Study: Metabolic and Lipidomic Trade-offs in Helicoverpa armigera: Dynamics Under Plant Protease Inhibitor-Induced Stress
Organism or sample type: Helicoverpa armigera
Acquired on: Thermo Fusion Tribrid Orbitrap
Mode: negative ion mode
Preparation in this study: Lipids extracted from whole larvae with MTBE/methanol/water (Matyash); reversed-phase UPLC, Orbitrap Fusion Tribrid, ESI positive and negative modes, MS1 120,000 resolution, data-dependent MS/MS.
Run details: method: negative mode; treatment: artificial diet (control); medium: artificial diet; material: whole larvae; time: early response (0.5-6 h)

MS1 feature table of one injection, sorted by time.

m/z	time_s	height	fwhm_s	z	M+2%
787.3126	1001	1.1e4	30	-	-
456.1060	1001	9.5e3	43	-	-
769.0894	1001	8.6e3	50	-	-
609.5587	1003	5.4e4	109	-	-
694.7876	1003	5.2e4	104	-	-
581.5274	1003	4.3e4	107	-	-
773.8052	1003	2.6e4	92	-	-
1198.0426	1003	2.4e4	16	1	-
1046.7516	1003	2.0e4	90	-	-
581.8701	1003	1.8e4	111	-	-
725.3758	1003	1.1e4	14	-	-
938.7572	1003	9.0e3	39	-	-
723.8040	1003	8.5e3	67	-	-
401.9260	1005	6.5e4	137	-	-
265.9511	1005	2.7e4	133	-	-
841.7925	1005	2.5e4	91	-	-
655.8163	1005	9.7e3	84	-	-
552.7775	1005	8.3e3	9	-	-
916.7028	1006	1.9e4	56	1	-
671.8213	1006	1.8e4	75	-	-
571.8416	1006	1.1e4	110	-	-
802.7824	1006	9.2e3	64	-	-
700.8005	1006	9.0e3	18	-	-
459.8848	1008	3.6e4	114	-	-
603.8337	1008	1.2e4	81	-	-
362.9381	1008	1.1e4	115	-	-
283.2647	1008	8.8e3	23	-	-
789.7944	1010	1.4e4	86	-	-
821.3058	1010	8.9e3	32	-	-
626.7999	1012	5.5e4	108	-	-
721.8070	1012	1.4e4	92	-	-
574.8543	1012	1.2e4	73	-	-
1079.7459	1012	9.9e3	21	-	-
672.8785	1012	9.5e3	93	-	-
779.8164	1012	8.9e3	23	-	-
391.8972	1014	2.7e4	119	-	-
637.5904	1015	2.1e4	101	-	-
529.8692	1015	1.4e4	107	-	-
733.8335	1015	9.8e3	92	-	-
637.8311	1017	2.3e4	99	-	-
633.1142	1017	1.1e4	99	-	-
928.3018	1017	9.6e3	14	-	-
436.8598	1019	1.4e4	116	-	-
652.8027	1019	1.1e4	110	-	-
588.8712	1019	8.4e3	11	-	-
976.7667	1021	4.2e4	101	-	-
478.9453	1021	1.6e4	127	-	-
462.9595	1021	1.5e4	134	-	-
665.8446	1021	1.4e4	90	-	-
311.2022	1021	1.3e4	110	-	-
972.7509	1021	9.9e3	43	-	-
908.7791	1022	5.4e4	115	-	-
670.8228	1022	1.6e4	77	-	-
614.9208	1022	1.3e4	115	-	-
720.7908	1022	1.3e4	97	-	-
701.1022	1022	1.0e4	93	-	-
788.7780	1022	9.9e3	102	-	-
935.7993	1022	9.6e3	95	-	-
813.3135	1022	8.5e3	14	-	-
691.4662	1024	1.3e4	75	-	-
565.1265	1024	1.2e4	110	-	-
1036.7228	1026	1.3e4	90	-	-
983.7815	1026	1.1e4	7	-	-
732.8166	1026	1.0e4	99	-	-
700.9130	1026	1.0e4	79	-	-
910.7762	1028	4.1e4	113	-	-
640.8222	1028	1.8e4	108	-	-
569.8445	1028	1.6e4	113	-	-
867.8117	1028	1.5e4	92	-	-
689.3471	1028	1.3e4	81	-	-
639.8290	1028	1.2e4	95	-	-
927.3030	1028	1.2e4	14	-	-
682.8509	1028	1.1e4	45	-	-
663.4345	1028	1.1e4	74	-	-
723.8043	1028	9.4e3	16	-	-
443.8980	1030	3.7e4	136	-	-
663.8478	1030	3.3e4	110	-	-
740.8083	1030	1.1e4	72	-	-
666.8071	1030	8.6e3	22	-	-
982.7801	1031	2.3e4	47	-	-
607.8494	1031	2.0e4	70	-	-
511.8856	1033	4.7e4	127	-	-
757.3341	1033	1.5e4	54	-	-
599.5305	1033	1.4e4	84	-	-
1180.7290	1033	1.2e4	88	-	-
602.8352	1033	1.1e4	34	-	-
315.2547	1033	1.0e4	22	-	-
527.8724	1035	4.4e4	115	-	-
641.8434	1035	3.3e4	74	-	-
738.8109	1035	1.4e4	81	-	-
677.8344	1035	1.3e4	66	-	-
874.7863	1035	1.2e4	88	-	-
700.8004	1035	1.1e4	16	-	-
938.7569	1035	1.0e4	36	-	-
595.8600	1037	4.0e4	115	-	-
649.8576	1037	1.6e4	111	-	-
1010.7609	1037	1.4e4	70	1	-
750.8954	1037	9.7e3	92	-	-
792.3271	1037	9.4e3	41	-	-
516.8275	1037	9.4e3	32	-	-
909.7797	1039	2.4e4	90	-	-
546.9333	1039	1.5e4	117	-	-
717.8453	1039	1.5e4	99	-	-
877.8408	1039	1.3e4	102	-	-
734.9101	1039	1.0e4	108	-	-
710.3330	1039	8.6e3	20	-	-
743.8249	1040	3.3e4	68	-	-
375.9104	1040	2.3e4	131	-	-
597.8569	1040	1.3e4	106	-	-
1006.7444	1040	1.0e4	13	-	-
808.7960	1040	1.0e4	54	-	-
675.8373	1042	3.3e4	68	-	-
978.7638	1042	2.9e4	113	-	-
806.7985	1042	1.3e4	77	-	-
1114.7392	1042	1.3e4	86	-	-
745.3252	1042	8.5e3	11	-	-
881.7981	1044	1.3e4	50	-	-
716.3463	1044	1.3e4	34	-	-
690.3458	1044	1.1e4	39	-	-
876.7835	1044	9.3e3	30	-	-
608.8480	1046	2.4e4	56	-	-
1112.7415	1046	1.7e4	91	-	-
1044.7541	1048	2.7e4	101	-	-
660.3678	1048	1.7e4	70	1	-
943.7717	1048	1.6e4	66	-	-
626.3740	1048	1.3e4	49	-	-
573.8561	1048	1.3e4	77	-	-
682.9084	1048	1.3e4	102	-	-
915.7920	1048	1.2e4	40	-	-
1079.7457	1048	1.2e4	36	-	-
292.9872	1048	1.0e4	104	-	-
656.3521	1048	9.7e3	39	-	-
744.8237	1049	3.3e4	61	1	-
778.8175	1049	3.3e4	72	1	-
809.8530	1049	2.0e4	115	-	-
739.8089	1049	1.8e4	84	-	-
307.9229	1049	1.5e4	125	-	-
723.5365	1049	1.3e4	77	-	-
893.3090	1049	1.2e4	77	-	-
983.7809	1049	1.1e4	16	-	-
758.3332	1049	1.0e4	50	-	-
1131.2653	1049	9.4e3	13	-	-
647.8603	1051	6.6e4	110	-	-
579.8736	1051	6.0e4	124	-	-
811.8126	1051	3.0e4	70	-	-
807.7967	1051	2.1e4	75	-	-
723.3409	1051	1.8e4	38	1	-
875.7843	1051	1.7e4	72	-	-
666.9226	1051	1.5e4	111	-	-
544.8762	1051	1.2e4	14	-	-
775.8043	1051	1.1e4	95	-	-
1012.7588	1051	1.1e4	22	-	-
528.8533	1051	1.1e4	108	-	-
695.5055	1051	1.0e4	68	-	-
784.8298	1053	8.1e4	121	1	-
777.8187	1053	3.2e4	66	-	-
710.8298	1053	3.1e4	77	-	-
846.8051	1053	3.0e4	34	-	-
880.7988	1053	3.0e4	38	-	-
879.8002	1053	2.5e4	41	-	-
1117.7561	1053	2.1e4	32	1	-
1015.7748	1053	2.0e4	40	-	-
791.3279	1053	1.7e4	48	-	-
1045.7541	1053	1.6e4	74	-	-
942.7734	1053	1.4e4	72	-	-
655.3532	1053	1.2e4	23	-	-
647.3593	1053	1.2e4	56	-	-
715.8472	1055	7.1e4	101	-	-
680.8517	1055	6.8e4	63	1	-
709.8311	1055	3.4e4	61	-	-
812.8112	1055	3.2e4	65	1	-
613.8625	1055	3.0e4	52	-	-
642.8421	1055	3.0e4	79	-	-
676.8357	1055	2.9e4	74	-	-
1016.7739	1055	2.6e4	31	1	-
948.7861	1055	2.4e4	63	-	-
977.7663	1055	2.2e4	75	-	-
1049.7690	1055	2.2e4	25	1	-
715.3473	1055	1.8e4	61	-	-
859.3157	1055	1.6e4	56	1	-
1029.2837	1055	1.2e4	11	-	-
445.0739	1055	1.1e4	113	-	-
1182.7272	1055	1.1e4	77	-	-
826.3212	1055	9.7e3	50	-	-
748.8395	1057	6.6e4	47	1	-
817.8263	1057	5.0e4	33	1	-
612.8641	1057	4.4e4	68	-	-
981.7812	1057	2.4e4	36	-	-
694.3612	1057	2.3e4	54	1	-
681.3534	1057	1.7e4	49	1	-
1083.7625	1057	1.6e4	68	-	-
664.8288	1057	1.2e4	95	-	-
1147.7337	1057	1.1e4	16	-	-
851.8216	1058	6.6e4	58	-	-
845.8064	1058	2.6e4	54	-	-
947.7878	1058	2.5e4	29	-	-
913.7940	1058	2.3e4	59	1	-
1084.7613	1058	1.9e4	34	-	-
919.3098	1058	1.5e4	32	1	-
1151.7503	1058	1.4e4	52	-	-
1113.7404	1058	1.4e4	70	-	-
1096.7656	1058	1.3e4	20	2	-
1062.7727	1058	1.2e4	14	2	-
596.8410	1058	1.2e4	102	-	-
824.8136	1058	1.0e4	18	-	-
1021.7876	1060	3.4e4	27	-	-
1152.7485	1060	1.9e4	23	1	-
885.3163	1060	1.8e4	29	1	-
1185.7425	1060	1.7e4	41	-	-
549.8914	1060	1.5e4	36	-	-
750.3390	1060	1.5e4	18	-	-
1022.2903	1060	1.3e4	11	-	-
886.8148	1060	1.3e4	20	-	-
1056.2851	1060	1.0e4	13	-	-
588.9260	1060	9.1e3	14	-	-
919.8089	1062	4.4e4	43	-	-
953.3036	1062	2.0e4	20	-	-
858.8076	1062	1.2e4	23	-	-
756.8260	1062	1.2e4	20	-	-
1158.2665	1062	1.0e4	13	-	-
790.8199	1062	9.2e3	27	-	-
783.8344	1064	6.6e4	93	-	-
1089.7749	1064	3.5e4	22	-	-
1186.7421	1064	2.0e4	32	1	-
987.2976	1064	1.8e4	29	1	-
749.3407	1064	1.8e4	56	-	-
653.3737	1064	1.4e4	15	-	-
852.3209	1064	1.3e4	31	-	-
1090.2770	1064	1.0e4	13	-	-
885.8136	1066	3.6e4	41	-	-
1192.2594	1066	1.1e4	9	-	-
1097.7656	1067	9.8e3	20	-	-
1164.7532	1069	1.5e4	18	-	-
725.9638	1069	1.1e4	13	-	-
934.7817	1069	1.1e4	104	-	-
